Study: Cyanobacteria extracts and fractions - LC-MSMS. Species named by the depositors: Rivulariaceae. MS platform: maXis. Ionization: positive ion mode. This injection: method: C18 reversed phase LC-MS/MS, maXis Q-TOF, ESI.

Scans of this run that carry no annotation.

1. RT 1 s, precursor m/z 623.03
peak_mz,norm. int.
289.93,5
291.93,5
329.95,4
331.94,11
351.95,10
353.95,5
393.96,19
413.97,12
415.97,12
455.98,19
457.98,6
475.99,19
477.98,36
478.98,4
540.00,91
541.01,10
558.01,29
623.03,100

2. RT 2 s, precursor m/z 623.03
peak_mz,norm. int.
125.97,4
269.92,5
289.93,7
331.94,9
333.94,4
351.95,8
373.96,4
393.96,16
413.97,12
415.96,11
455.98,16
457.98,6
475.99,19
477.99,34
540.00,85
541.01,10
558.01,28
623.03,100

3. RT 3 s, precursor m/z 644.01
peak_mz,norm. int.
220.92,7
327.22,6
444.97,5
494.80,5
582.00,6
602.03,28
603.03,9
622.04,9
644.01,100

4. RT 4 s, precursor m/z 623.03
peak_mz,norm. int.
269.92,3
289.93,5
331.94,9
333.94,4
351.95,7
373.96,4
393.96,18
413.97,11
415.97,12
455.98,18
457.98,6
475.99,18
477.98,30
540.00,82
541.01,8
558.01,27
623.03,100

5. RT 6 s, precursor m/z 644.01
peak_mz,norm. int.
274.90,3
297.49,4
319.17,3
325.21,3
410.82,5
602.02,20
603.03,6
622.03,9
644.01,100

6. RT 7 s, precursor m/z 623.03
peak_mz,norm. int.
289.93,6
311.94,4
331.94,9
351.95,6
353.95,4
393.96,19
395.96,4
413.97,11
415.97,11
455.98,15
457.98,5
475.99,17
477.98,30
540.00,81
541.01,9
558.01,26
623.03,100

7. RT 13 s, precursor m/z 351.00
peak_mz,norm. int.
84.93,19
158.90,24
176.92,27
178.85,33
188.90,34
214.90,100
216.93,20
232.91,79
250.92,77
270.46,25
276.47,34
288.47,21
297.48,61
298.48,21
302.85,38
306.49,22
307.48,28
317.48,22

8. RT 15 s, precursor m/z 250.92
peak_mz,norm. int.
72.91,22
74.90,8
96.05,5
97.96,11
99.96,17
113.94,25
114.94,13
115.93,100
116.94,8
120.92,7
133.94,45
134.95,6
206.96,7
229.98,6

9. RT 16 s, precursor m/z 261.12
peak_mz,norm. int.
80.90,2
83.98,3
84.93,2
101.99,10
102.99,3
120.00,4
121.93,11
123.93,17
124.93,2
125.93,8
127.92,3
136.90,4
141.94,7
144.03,2
149.07,2
154.91,3
157.06,2
261.12,100

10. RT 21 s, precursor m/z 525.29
peak_mz,norm. int.
157.06,5
319.12,3
523.23,4
523.26,11
523.77,3
525.29,100

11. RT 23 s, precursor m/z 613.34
peak_mz,norm. int.
316.84,2
355.06,3
609.31,3
610.30,6
611.28,4
611.32,15
611.83,3
613.34,100

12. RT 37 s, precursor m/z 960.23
peak_mz,norm. int.
53.03,6
339.18,71
340.18,22
341.20,47
342.20,9
343.21,11
357.19,12
358.19,6
585.00,5
644.01,100
645.01,16
646.02,6

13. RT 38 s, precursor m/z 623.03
peak_mz,norm. int.
289.93,5
291.93,4
331.94,9
351.95,6
393.96,16
395.96,4
413.97,12
415.97,11
455.98,14
457.98,5
475.99,16
477.99,30
478.98,4
540.00,80
541.00,10
558.02,27
623.03,100

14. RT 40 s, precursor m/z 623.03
peak_mz,norm. int.
289.93,6
331.94,10
351.95,7
373.96,4
393.96,18
413.97,10
415.96,11
455.98,15
457.98,6
475.99,18
477.99,33
540.00,86
541.01,11
558.01,28
623.03,100

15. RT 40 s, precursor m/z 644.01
peak_mz,norm. int.
325.26,4
339.19,4
509.84,4
540.02,4
582.02,7
602.02,12
603.03,5
622.03,4
644.01,100

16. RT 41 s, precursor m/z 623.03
peak_mz,norm. int.
289.93,6
329.95,4
331.94,10
351.95,8
353.95,4
373.96,4
393.96,19
395.96,4
413.97,12
415.97,10
455.98,18
457.98,5
475.99,19
477.99,33
540.00,84
541.01,10
558.02,30
623.03,100

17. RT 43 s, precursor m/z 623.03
peak_mz,norm. int.
269.92,4
289.93,6
290.91,5
331.94,10
351.95,8
353.95,5
373.96,4
393.96,18
413.97,14
415.97,13
455.98,17
457.98,6
475.99,19
477.99,32
540.00,89
541.01,10
558.02,27
623.03,100

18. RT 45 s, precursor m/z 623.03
peak_mz,norm. int.
289.93,5
291.93,4
331.94,8
351.95,7
353.95,4
373.96,4
393.96,19
413.97,12
415.97,12
455.98,19
457.98,5
475.99,19
477.98,31
540.00,83
541.01,10
558.01,28
559.02,3
623.03,100

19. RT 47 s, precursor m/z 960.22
peak_mz,norm. int.
337.17,4
339.18,58
340.19,15
341.20,28
342.21,6
343.21,7
357.20,8
623.03,5
644.01,100
645.00,14
767.90,4

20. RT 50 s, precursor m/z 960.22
peak_mz,norm. int.
337.16,4
339.18,51
340.18,15
341.20,47
342.21,5
343.22,7
357.19,13
442.90,4
622.05,5
644.01,100
645.01,10
646.02,6

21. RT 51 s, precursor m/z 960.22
peak_mz,norm. int.
339.18,76
340.19,17
341.20,25
342.21,7
343.21,3
357.19,9
644.01,100
645.02,10
788.72,4

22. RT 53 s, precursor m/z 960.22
peak_mz,norm. int.
339.18,51
340.19,10
341.20,28
342.20,6
343.21,3
357.20,17
358.19,6
622.03,6
644.01,100
645.01,15
663.31,3

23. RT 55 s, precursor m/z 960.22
peak_mz,norm. int.
339.18,59
340.19,10
341.20,47
342.20,8
343.23,4
357.20,14
358.21,4
644.01,100
645.02,21

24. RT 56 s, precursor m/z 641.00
peak_mz,norm. int.
428.62,15
504.11,14
505.04,13
556.81,14
602.02,100
603.03,23
622.04,24

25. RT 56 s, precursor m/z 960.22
peak_mz,norm. int.
339.18,52
340.18,8
341.19,22
342.20,4
343.21,4
355.18,4
357.20,8
359.22,4
644.01,100
645.02,13

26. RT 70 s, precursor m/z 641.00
peak_mz,norm. int.
372.97,13
512.31,12
538.78,14
552.78,12
602.02,100
603.02,18
622.03,25

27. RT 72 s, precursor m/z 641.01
peak_mz,norm. int.
288.91,11
341.19,11
434.92,10
500.03,9
509.78,11
540.01,12
602.02,100
603.03,16
622.03,10
641.01,18

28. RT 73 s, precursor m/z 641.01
peak_mz,norm. int.
341.21,13
602.02,100
603.04,16
622.03,21

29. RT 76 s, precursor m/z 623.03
peak_mz,norm. int.
289.93,6
290.92,4
331.94,11
351.95,7
393.96,19
413.97,13
415.97,12
455.98,15
457.98,5
475.99,19
477.98,32
478.99,4
540.00,87
541.01,9
558.02,29
623.03,100

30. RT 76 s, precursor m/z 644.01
peak_mz,norm. int.
339.19,5
532.87,5
602.02,24
619.97,5
622.04,6
631.51,5
644.01,100

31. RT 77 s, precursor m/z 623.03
peak_mz,norm. int.
269.92,4
289.93,6
331.94,9
351.95,7
353.95,4
393.96,20
395.96,4
413.97,11
415.96,12
455.98,16
457.98,5
475.99,18
477.98,35
540.00,82
541.01,9
558.01,27
623.03,100

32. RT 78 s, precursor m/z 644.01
peak_mz,norm. int.
248.89,4
323.40,4
420.38,4
478.00,4
582.01,6
602.02,19
644.01,100

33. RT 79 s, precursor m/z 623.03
peak_mz,norm. int.
125.97,4
269.92,4
289.93,6
329.95,4
331.94,10
351.95,7
373.96,4
393.96,19
413.97,14
415.97,10
455.98,16
457.98,6
475.99,19
477.99,33
540.00,82
541.01,9
558.02,27
623.03,100

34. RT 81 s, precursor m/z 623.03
peak_mz,norm. int.
289.93,6
290.91,4
331.94,9
351.95,6
353.95,5
393.96,19
395.96,4
413.97,12
415.97,11
455.98,17
457.98,5
475.99,17
477.99,31
540.00,88
541.01,10
558.01,29
559.02,4
623.03,100

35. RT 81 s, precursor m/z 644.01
peak_mz,norm. int.
90.95,5
342.92,4
602.02,29
603.01,8
644.01,100

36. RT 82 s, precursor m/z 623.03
peak_mz,norm. int.
269.92,4
289.93,6
290.91,4
331.94,9
351.95,6
393.96,15
395.96,4
413.97,13
415.97,12
455.98,16
457.98,5
475.99,17
477.99,32
478.98,4
540.00,83
541.01,9
558.01,26
623.03,100

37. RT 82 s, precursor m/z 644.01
peak_mz,norm. int.
298.47,6
460.80,7
576.65,5
602.02,41
622.02,8
644.01,100

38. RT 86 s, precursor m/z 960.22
peak_mz,norm. int.
337.16,4
339.18,51
340.19,11
341.20,36
342.20,8
343.22,7
357.19,13
358.20,4
622.04,7
643.95,5
644.01,100
645.01,18

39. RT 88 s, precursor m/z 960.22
peak_mz,norm. int.
339.18,58
339.27,4
340.18,16
341.20,40
343.21,5
357.19,18
622.02,4
644.01,100
645.01,18
646.01,4

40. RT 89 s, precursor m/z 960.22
peak_mz,norm. int.
339.18,47
340.18,9
341.20,23
342.20,3
343.23,3
357.20,7
622.02,3
644.01,100
645.02,8
646.01,4
756.70,3
784.39,3

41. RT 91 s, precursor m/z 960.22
peak_mz,norm. int.
339.18,93
340.18,21
341.20,40
342.20,12
343.21,6
357.20,20
570.76,4
622.02,8
644.01,100
645.01,35

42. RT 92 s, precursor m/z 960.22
peak_mz,norm. int.
337.17,3
339.18,57
340.19,11
341.20,21
342.20,6
343.21,10
357.19,4
358.20,4
622.01,3
644.01,100
645.02,11
682.66,3
752.67,4

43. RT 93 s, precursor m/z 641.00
peak_mz,norm. int.
323.19,16
325.20,13
339.19,15
357.19,12
470.95,16
602.03,100
603.02,13
641.01,18

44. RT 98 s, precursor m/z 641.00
peak_mz,norm. int.
325.21,30
325.26,28
545.93,17
602.02,100
603.02,23
622.03,35
634.33,19
641.00,18

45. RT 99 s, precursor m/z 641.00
peak_mz,norm. int.
325.20,21
327.49,17
517.99,20
568.98,20
582.04,18
602.03,100
603.03,49
622.03,59

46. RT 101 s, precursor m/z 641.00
peak_mz,norm. int.
273.38,18
477.98,17
601.97,15
602.02,100
603.03,19
622.02,20
640.99,18

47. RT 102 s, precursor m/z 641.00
peak_mz,norm. int.
323.20,42
326.20,27
518.42,26
602.02,100
603.04,28
622.02,29
641.00,36

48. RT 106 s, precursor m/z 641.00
peak_mz,norm. int.
325.20,34
602.02,100
603.02,21
622.03,36
641.00,37

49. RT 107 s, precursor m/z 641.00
peak_mz,norm. int.
602.02,100
622.03,44
640.97,19

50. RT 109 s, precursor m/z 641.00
peak_mz,norm. int.
330.48,13
337.50,14
410.91,11
436.85,11
599.06,14
602.02,100
603.03,14
622.04,11

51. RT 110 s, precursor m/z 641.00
peak_mz,norm. int.
287.42,14
325.20,26
434.90,15
460.23,14
602.03,100
603.02,27
622.04,30
641.01,18

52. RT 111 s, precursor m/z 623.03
peak_mz,norm. int.
289.93,6
291.93,4
331.94,9
351.95,6
353.95,5
373.96,4
393.96,18
413.97,12
415.97,10
455.98,16
457.98,5
475.99,19
477.99,32
540.00,84
541.01,8
558.02,26
623.03,100

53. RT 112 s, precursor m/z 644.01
peak_mz,norm. int.
517.99,7
602.02,33
603.03,5
622.03,14
644.01,100

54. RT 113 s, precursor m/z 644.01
peak_mz,norm. int.
327.22,7
341.19,5
343.21,5
355.15,5
602.02,30
603.05,6
644.01,100

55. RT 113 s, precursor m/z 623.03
peak_mz,norm. int.
289.93,5
331.94,9
351.95,8
353.95,4
393.96,16
413.97,9
415.97,10
455.98,16
457.98,6
475.99,14
477.99,35
478.99,4
540.00,81
541.01,9
558.01,27
559.02,4
623.03,100

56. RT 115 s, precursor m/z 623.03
peak_mz,norm. int.
289.93,6
290.91,4
331.94,10
351.95,8
353.95,4
393.96,18
395.96,4
413.97,11
415.97,12
455.98,15
457.98,5
475.99,18
477.99,31
540.00,78
541.01,9
558.01,26
559.02,4
623.03,100

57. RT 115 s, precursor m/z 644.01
peak_mz,norm. int.
410.84,6
455.97,5
540.01,6
582.02,5
602.02,18
603.02,5
644.01,100

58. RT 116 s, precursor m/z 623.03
peak_mz,norm. int.
289.93,5
331.94,10
351.95,7
353.95,4
373.96,4
393.96,19
395.96,4
413.97,13
415.97,12
455.98,16
457.98,5
475.99,18
477.98,30
478.98,5
540.00,83
541.00,9
558.02,25
623.03,100

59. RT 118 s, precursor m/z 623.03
peak_mz,norm. int.
269.92,5
287.94,4
289.93,5
291.93,4
331.94,10
351.95,8
393.96,21
413.97,12
415.97,12
455.98,16
457.98,6
475.99,20
477.98,36
478.98,4
540.00,86
541.01,11
558.01,29
623.03,100

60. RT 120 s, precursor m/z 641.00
peak_mz,norm. int.
323.01,21
506.84,19
540.01,27
582.03,20
602.02,100
604.03,26
622.03,34
641.01,22

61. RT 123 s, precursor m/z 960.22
peak_mz,norm. int.
339.19,60
340.18,13
341.20,28
342.21,6
357.19,5
358.19,6
587.95,3
644.01,100
645.02,15
646.02,4

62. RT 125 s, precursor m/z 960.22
peak_mz,norm. int.
339.18,62
340.19,20
341.20,37
342.20,10
357.19,8
418.87,4
622.02,5
644.01,100
645.01,16
760.74,3

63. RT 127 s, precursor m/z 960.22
peak_mz,norm. int.
339.18,46
340.19,14
341.20,34
357.19,9
358.20,4
644.01,100
645.01,12

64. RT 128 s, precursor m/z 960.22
peak_mz,norm. int.
339.18,54
340.19,14
341.20,19
342.21,6
343.22,5
357.19,11
358.19,5
644.01,100
645.02,12
646.01,3

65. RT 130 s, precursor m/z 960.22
peak_mz,norm. int.
158.95,4
339.18,54
340.18,6
341.20,24
343.17,4
357.20,14
358.20,4
622.02,4
644.01,100
645.02,13
806.70,3

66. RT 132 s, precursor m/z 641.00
peak_mz,norm. int.
318.48,17
327.22,16
342.91,21
602.02,100
603.03,22
622.02,31

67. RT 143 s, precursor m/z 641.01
peak_mz,norm. int.
454.85,11
602.02,100
622.03,31

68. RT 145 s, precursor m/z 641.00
peak_mz,norm. int.
325.20,13
339.18,12
366.87,11
378.92,12
582.01,12
602.02,100
603.03,13
641.00,16

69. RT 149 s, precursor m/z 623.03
peak_mz,norm. int.
289.93,6
290.91,4
331.94,8
351.95,7
353.95,5
393.96,18
413.97,13
415.97,13
455.98,16
457.98,5
475.99,19
477.98,33
478.98,4
540.00,82
541.01,10
558.02,30
623.03,100

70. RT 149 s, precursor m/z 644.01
peak_mz,norm. int.
161.00,5
305.25,5
602.02,22
603.03,7
644.01,100

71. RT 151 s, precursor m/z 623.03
peak_mz,norm. int.
269.92,4
289.93,5
290.92,4
331.94,10
351.95,8
353.95,4
393.96,20
395.96,4
413.97,12
415.97,11
455.98,16
457.98,6
475.99,19
477.99,33
540.00,81
541.01,10
558.02,27
623.03,100

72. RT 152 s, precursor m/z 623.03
peak_mz,norm. int.
269.92,4
289.93,6
331.94,11
351.95,8
373.96,4
393.96,17
395.96,4
413.97,12
415.97,13
455.98,17
457.98,5
475.99,21
477.99,31
540.00,86
541.01,8
558.02,30
623.03,100

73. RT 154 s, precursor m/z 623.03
peak_mz,norm. int.
289.93,5
290.92,4
291.93,4
331.94,10
351.95,8
353.95,4
393.96,18
395.96,4
413.97,13
415.97,12
455.98,16
457.98,6
475.99,17
477.99,33
540.00,85
541.01,10
558.02,28
623.03,100

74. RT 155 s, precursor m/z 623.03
peak_mz,norm. int.
289.93,6
331.94,10
351.95,7
353.95,5
373.96,4
393.96,20
413.97,13
415.97,14
455.98,18
457.98,5
475.99,19
477.98,34
540.00,90
541.01,11
558.01,30
623.03,100
